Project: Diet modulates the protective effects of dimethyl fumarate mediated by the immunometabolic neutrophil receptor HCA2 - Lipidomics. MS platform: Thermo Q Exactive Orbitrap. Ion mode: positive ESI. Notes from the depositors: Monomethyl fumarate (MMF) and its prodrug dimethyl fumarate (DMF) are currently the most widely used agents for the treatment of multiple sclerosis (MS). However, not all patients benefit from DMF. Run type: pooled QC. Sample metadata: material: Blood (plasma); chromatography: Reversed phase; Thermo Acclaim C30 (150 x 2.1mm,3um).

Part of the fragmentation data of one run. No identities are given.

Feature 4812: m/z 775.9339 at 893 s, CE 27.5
184.0740(100); 185.0773(10); 239.0959(7); 91.9539(6); 225.0442(5)
241.0937(5); 167.0564(4); 352.0624(4); 86.0967(4); 240.0972(3)
91.9477(3); 301.0598(3); 226.0462(2); 585.5784(2)

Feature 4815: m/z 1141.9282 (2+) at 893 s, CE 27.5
835.6755(100); 2040.2081(94); 1290.8047(79); 652.6033(75); 663.6679(68)
398.6934(63); 163.7727(50); 197.4374(49); 178.7812(48); 196.9825(46)
167.4141(42)

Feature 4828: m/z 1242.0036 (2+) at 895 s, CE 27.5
652.6022(100); 776.5954(91); 835.6693(48); 777.5997(27); 653.6068(24)
836.6709(15); 612.6133(3); 1531.8182(2); 654.6130(2)

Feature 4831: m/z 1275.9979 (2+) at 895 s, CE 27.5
776.5963(100); 652.6023(84); 835.6703(66); 653.6085(30); 777.5976(25)
836.6714(15); 776.7344(5); 1527.1458(4); 545.3420(4); 379.5087(3)
303.8179(3); 212.4005(2)

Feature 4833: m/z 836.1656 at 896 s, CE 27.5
652.6020(100); 86.0967(36); 653.6046(31); 146.9824(27); 776.5937(23)
777.6004(12); 91.9532(6); 612.6077(3)

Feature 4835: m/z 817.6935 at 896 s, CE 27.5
184.0741(100); 185.0775(15); 86.0966(4); 186.0786(3)

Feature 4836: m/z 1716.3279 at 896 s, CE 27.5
652.6018(100); 776.5917(80); 835.6692(47); 777.6027(47); 653.6049(37)
836.6738(18); 1455.2411(12); 826.9325(11); 633.9550(9); 236.3677(7)
204.5928(7); 208.4053(6); 152.0711(6)

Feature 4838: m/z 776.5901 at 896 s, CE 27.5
184.0739(100); 652.6022(75); 91.9500(36); 239.0958(32); 241.0930(30)
146.9824(26); 240.0965(25); 185.0773(24); 352.0617(23); 167.0557(21)
227.0420(21); 225.0441(19); 301.0595(18); 221.0852(12); 242.0934(12)
226.0448(11); 167.9797(9); 302.0593(8); 149.0456(8); 413.6699(8)
160.9818(7); 600.6311(7); 169.0535(7); 79.9658(6); 300.9594(6)

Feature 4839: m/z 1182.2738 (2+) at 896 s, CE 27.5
652.5997(100); 1199.8204(88); 776.5991(68); 1200.8208(47); 835.6680(44)
653.6082(42); 777.6050(32); 1528.8851(31); 352.0617(22); 1529.8959(20)
2350.9419(16); 1511.8756(14); 1040.0582(14); 530.7094(13); 1109.6899(11)
509.1444(10); 268.6084(8); 200.7171(6)

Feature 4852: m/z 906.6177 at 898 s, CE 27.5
146.9823(100); 655.5554(57); 86.0967(44); 779.5690(34); 91.9513(29)
633.5791(27); 838.6317(25); 782.2937(10); 523.3391(7); 276.8604(7)
70.0031(6)

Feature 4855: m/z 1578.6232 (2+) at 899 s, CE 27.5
776.5978(100); 652.6009(66); 835.6652(49); 1199.8014(47); 1200.8082(44)
777.5900(40); 2040.5538(33); 3030.5320(32); 2225.8020(30); 463.7770(27)
350.7925(25); 675.6348(25); 323.0588(22); 418.8623(21); 396.6400(19)

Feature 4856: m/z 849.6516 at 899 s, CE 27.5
184.0738(100); 91.9485(24); 146.9822(20); 91.9544(16); 829.6292(10)
409.0245(9); 86.0965(9); 265.7159(9); 120.8580(8); 161.9581(8)

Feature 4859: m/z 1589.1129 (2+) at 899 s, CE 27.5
776.5988(100); 652.6066(74); 835.6704(60); 3126.2747(28); 626.5851(21)
1160.3906(20); 454.2887(19); 282.3734(15); 222.3973(13)

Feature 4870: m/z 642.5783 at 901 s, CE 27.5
642.5764(100); 91.9490(21); 238.0455(16); 71.0859(15); 62.8883(13)
607.3448(13); 270.9498(13); 57.0706(12); 227.0270(12); 284.0879(12)
221.0475(12); 129.0299(11); 68.0216(10)

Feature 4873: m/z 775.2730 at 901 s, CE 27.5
184.0739(100); 239.0954(18); 225.0437(12); 91.9508(10); 167.0562(9)
226.0439(9); 240.0963(8); 241.0941(8); 185.0775(6); 299.0625(4)
227.0408(4); 300.0617(4); 301.0604(4); 91.0578(4); 222.0859(4)
86.0965(3); 181.1404(3); 218.2350(3); 327.1877(3); 385.6626(3)
296.1063(3)

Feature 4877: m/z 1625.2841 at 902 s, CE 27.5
652.6008(100); 626.5886(77); 776.5969(59); 751.5870(45); 750.5848(44)
653.6073(43); 146.9821(40); 1383.6365(31); 293.2320(26); 411.1223(25)
600.7407(23); 144.5380(14)

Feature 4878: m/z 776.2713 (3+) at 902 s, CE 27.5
184.0740(100); 652.6013(58); 1199.8177(27); 239.0948(24); 352.0635(21)
1200.8240(17); 225.0436(16); 241.0928(13); 185.0773(13); 1059.6326(9)
1023.1014(8); 372.1266(8); 227.0405(8); 240.0970(7); 421.5674(7)
475.9856(7); 189.0762(5)

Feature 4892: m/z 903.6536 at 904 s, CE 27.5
652.6028(100); 776.5961(61); 86.0967(23); 146.9821(16); 835.6744(16)
91.9530(7); 184.0736(4); 612.6099(3); 624.4642(2); 535.3168(2)
269.7145(2); 384.2799(2); 489.9168(2)

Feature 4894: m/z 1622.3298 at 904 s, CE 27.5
652.6013(100); 626.5897(95); 750.5826(90); 627.5845(71); 777.6010(68)
653.6083(55); 776.6024(54); 809.6493(35); 751.5843(35); 835.6691(28)
810.6661(23); 146.9822(22); 1165.3038(21); 836.6802(21); 1443.4661(20)
671.8544(19); 1135.4187(16); 548.2385(15); 227.5792(13); 240.3181(12)
218.3973(11); 154.5964(10); 155.8655(9); 145.8603(9); 153.9493(9)

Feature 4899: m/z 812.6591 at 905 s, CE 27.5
146.9823(100); 184.0739(46); 86.0967(32); 629.5424(29); 607.5668(20)
753.5436(10); 71.0859(4); 95.0859(4); 628.5905(4); 91.9491(4)
469.2712(4); 57.0704(3); 97.1015(3); 627.5871(3); 81.0704(3)
85.1017(2); 109.1015(2); 71.0734(2); 188.0093(2); 164.9932(2)

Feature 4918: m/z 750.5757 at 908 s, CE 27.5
626.5874(100); 91.9500(75); 91.9555(32); 146.9823(30); 184.0732(21)
386.4076(20); 151.0309(19); 171.8160(18); 383.0960(17); 285.1755(17)

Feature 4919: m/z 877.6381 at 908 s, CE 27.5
626.5868(100); 750.5792(69); 86.0967(26); 184.0740(19); 146.9824(16)
809.6556(16); 91.9486(3); 91.9549(3); 604.6021(2); 586.5932(2)

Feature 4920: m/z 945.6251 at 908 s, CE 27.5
626.5871(100); 750.5795(67); 809.6617(20); 86.0968(16); 91.9512(13)
146.9823(11); 626.4904(5); 315.0754(5); 853.2128(4); 364.8628(4)
634.8223(4); 621.6932(4)

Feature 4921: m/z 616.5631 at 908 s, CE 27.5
616.5680(100); 91.9505(29); 582.0950(11); 202.2330(8)

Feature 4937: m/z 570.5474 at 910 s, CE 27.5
570.5468(100); 71.0858(96); 57.0704(93); 81.0703(83); 95.0862(83)
91.9532(82); 109.1017(69); 69.0702(49); 83.0858(44); 67.0545(41)
387.6747(34); 448.3241(34); 133.0865(34); 144.9428(34); 96.9966(31)
425.1147(29); 52.9467(25)

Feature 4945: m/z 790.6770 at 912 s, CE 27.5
184.0741(100); 185.0773(4); 86.0967(4); 186.0783(3)

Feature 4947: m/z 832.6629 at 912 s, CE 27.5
832.6662(100); 91.9527(1); 652.5976(1); 184.0746(1)

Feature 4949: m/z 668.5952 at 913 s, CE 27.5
668.5974(100); 91.9501(6); 566.5555(2); 78.0621(2); 510.7642(2)
603.2302(2); 200.1509(2); 391.3425(1); 55.9226(1)

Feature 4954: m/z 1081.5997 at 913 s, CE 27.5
626.5854(100); 91.9521(96); 750.5734(78); 809.6439(53); 86.0967(24)
791.0356(21); 278.8441(21); 587.7711(21); 865.2802(21); 262.9971(19)
210.1853(19); 78.0196(17); 90.9046(17)

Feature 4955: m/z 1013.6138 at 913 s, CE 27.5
750.5804(100); 626.5870(98); 809.6490(37); 91.9495(36); 654.5551(20)
86.0969(19); 91.9548(17); 870.5168(14); 171.1696(13); 132.9882(10)

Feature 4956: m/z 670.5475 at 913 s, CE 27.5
91.9540(100); 282.2812(65); 91.9478(60); 60.0449(52); 652.6237(41)
583.8461(33); 76.9941(31); 126.1500(30); 106.9171(30); 103.8865(28)
52.0657(23)

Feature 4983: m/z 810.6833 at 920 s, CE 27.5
184.0740(100); 627.5912(92); 264.2692(79); 146.9822(41); 86.0967(38)
751.5839(34); 626.5843(10); 91.9521(7); 252.2698(6); 282.2806(5)
264.2957(5); 587.5967(4); 630.6233(3); 87.0996(3); 226.8745(2)

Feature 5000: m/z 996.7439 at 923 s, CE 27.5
71.0858(100); 91.9532(98); 637.5537(79); 85.1014(66); 219.1751(34)
961.8192(31); 269.7567(29); 351.9387(29); 377.3461(28); 293.2937(28)
328.0545(26)

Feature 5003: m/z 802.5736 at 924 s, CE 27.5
184.0739(100); 802.5735(38); 91.9523(14); 185.0768(13); 167.9805(9)
185.9909(6); 86.0968(6); 186.0787(5); 248.8811(4); 385.3671(3)
76.8909(3); 68.0578(3)

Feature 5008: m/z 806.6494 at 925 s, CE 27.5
806.6505(100); 184.0741(2); 387.2915(1); 91.9544(1); 91.9484(1)
644.5981(1); 121.1019(1)

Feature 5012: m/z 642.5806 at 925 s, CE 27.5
642.5814(100); 91.9495(19); 324.1916(6); 290.1451(6); 87.8667(5)

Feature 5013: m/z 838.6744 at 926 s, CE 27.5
146.9823(100); 838.6771(94); 184.0735(42); 86.0967(36); 655.5692(28)
91.9530(23); 633.5788(18); 779.5543(14); 815.2211(7); 149.8455(6)
70.0750(6); 85.9244(6)

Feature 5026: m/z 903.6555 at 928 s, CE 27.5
652.6027(100); 776.5948(54); 86.0969(21); 91.9519(13); 146.9822(13)
835.6608(11); 184.0740(10); 394.2218(4); 514.2860(4); 321.2420(4)
452.7595(4); 82.9354(4); 584.2195(4); 322.0438(3); 127.0373(3)

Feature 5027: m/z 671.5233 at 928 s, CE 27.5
671.5222(100); 91.9541(21); 615.4605(17); 585.4460(17); 91.9483(16)
324.0870(11); 346.6519(9); 211.9606(8); 67.0439(7)

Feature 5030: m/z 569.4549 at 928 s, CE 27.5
569.4566(100); 513.3951(24); 91.9493(20); 457.3338(10); 244.1431(9)
91.9541(8); 68.0898(7); 60.9429(6)

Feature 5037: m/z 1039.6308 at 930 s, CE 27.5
652.6011(100); 776.5947(75); 91.9505(39); 835.6644(24); 86.0967(14)
146.9820(13); 515.0116(13); 708.4573(12); 214.8289(12); 77.9451(11)

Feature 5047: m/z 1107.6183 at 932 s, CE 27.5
652.6047(100); 91.9505(86); 776.5962(85); 86.0966(37); 835.6609(35)

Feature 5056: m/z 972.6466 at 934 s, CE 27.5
653.6019(100); 91.9513(79); 777.5900(77); 652.6010(34); 179.0755(22)

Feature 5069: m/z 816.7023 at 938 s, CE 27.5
184.0740(100); 185.0775(8); 86.0966(3); 186.0785(2)

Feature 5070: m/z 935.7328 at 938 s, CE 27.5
935.7328(100); 655.4915(52); 337.2363(33); 91.9485(21); 91.9545(17)
321.0831(10); 190.2122(9); 195.9322(8)

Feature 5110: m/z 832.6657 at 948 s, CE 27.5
832.6660(100); 184.0742(14); 91.9485(6); 91.9543(6); 229.9493(4)
141.9562(4); 194.8574(3); 161.8061(3); 114.9599(3)

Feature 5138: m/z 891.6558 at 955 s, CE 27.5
640.6028(100); 764.5948(66); 86.0967(23); 823.6692(15); 146.9825(14)
91.9534(11); 84.9547(3); 702.1458(3); 492.8819(3); 656.3560(3)
78.0897(3); 244.1271(3); 69.9335(2); 62.9654(2)

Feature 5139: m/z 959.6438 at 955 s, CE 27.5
640.6011(100); 764.5977(78); 91.9505(34); 86.0970(33); 823.6631(15)
146.9824(12); 892.3879(11); 100.9325(9); 135.0856(7)

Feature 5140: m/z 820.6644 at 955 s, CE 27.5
820.6661(100); 91.9525(27); 184.0739(16); 344.8680(6); 319.1840(6)
457.5213(5); 65.0405(5)

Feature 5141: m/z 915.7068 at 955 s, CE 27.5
915.7075(100); 91.9488(47); 91.9549(32); 469.3504(18); 160.8139(18)
708.2783(18); 440.9070(17); 169.9541(16)

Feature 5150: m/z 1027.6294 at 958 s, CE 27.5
640.6036(100); 764.5974(95); 823.6710(50); 91.9492(34); 86.0967(22)
643.7915(8); 288.8984(7); 149.0303(7); 84.9542(6); 106.8489(6)
144.8996(6)
